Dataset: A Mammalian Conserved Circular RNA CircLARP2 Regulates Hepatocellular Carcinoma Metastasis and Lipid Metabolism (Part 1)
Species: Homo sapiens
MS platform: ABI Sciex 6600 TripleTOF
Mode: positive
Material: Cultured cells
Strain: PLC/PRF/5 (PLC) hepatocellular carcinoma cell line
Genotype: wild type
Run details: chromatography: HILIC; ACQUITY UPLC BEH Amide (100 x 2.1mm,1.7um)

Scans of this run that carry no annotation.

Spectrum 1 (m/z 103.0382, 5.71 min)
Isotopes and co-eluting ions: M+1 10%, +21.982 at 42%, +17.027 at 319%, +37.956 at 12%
57.048 100

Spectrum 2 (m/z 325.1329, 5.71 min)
125.019 100
125.027 67
162.112 100
162.123 67
163.105 33
163.119 33
164.121 100
166.977 33
183.994 33
184.095 67

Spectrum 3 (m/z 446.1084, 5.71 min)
120.005 6
164.031 100
261.042 2
305.070 28

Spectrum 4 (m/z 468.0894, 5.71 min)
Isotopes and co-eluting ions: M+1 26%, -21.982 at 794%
128.946 20
141.984 40
164.029 40
184.093 20
238.999 100
283.009 20
283.023 40
283.035 40
311.998 20
327.054 60
327.071 20
336.003 100
336.032 60
343.010 20

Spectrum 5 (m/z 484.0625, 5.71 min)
125.017 50
162.109 50
180.017 50
184.091 50
239.003 50
254.964 50
305.046 50
323.225 50
352.000 100
395.995 50
402.080 50

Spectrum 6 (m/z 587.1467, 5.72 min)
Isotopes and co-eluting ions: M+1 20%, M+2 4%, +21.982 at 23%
164.027 17
305.073 41
402.077 5
424.055 2
444.713 3
446.113 100
468.073 2
468.097 5

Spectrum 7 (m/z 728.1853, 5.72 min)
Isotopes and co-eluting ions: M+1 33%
164.023 6
179.996 2
305.063 6
305.080 4
444.097 2
446.113 100
446.389 2
565.087 2
565.137 4
587.138 16
609.101 6
609.132 4

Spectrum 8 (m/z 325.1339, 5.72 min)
125.022 73
162.107 15
162.123 44
163.109 15
164.016 15
164.027 15
164.121 44
184.005 15
184.093 100
184.110 29

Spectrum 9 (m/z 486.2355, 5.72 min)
125.012 9
164.023 19
184.097 100
308.104 19
308.128 9
325.138 19
345.184 9

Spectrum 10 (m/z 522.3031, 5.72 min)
185.128 50
200.063 50
359.239 100

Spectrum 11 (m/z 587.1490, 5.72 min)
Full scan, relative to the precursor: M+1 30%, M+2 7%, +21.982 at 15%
164.029 14
305.080 33
402.086 3
446.107 100
587.145 4

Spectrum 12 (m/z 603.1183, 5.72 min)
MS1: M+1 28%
164.029 16
179.998 24
180.024 16
305.065 32
305.075 32
321.038 24
321.066 8
396.008 8
446.122 69
462.063 24
462.082 100
462.103 40
471.023 8
484.028 8
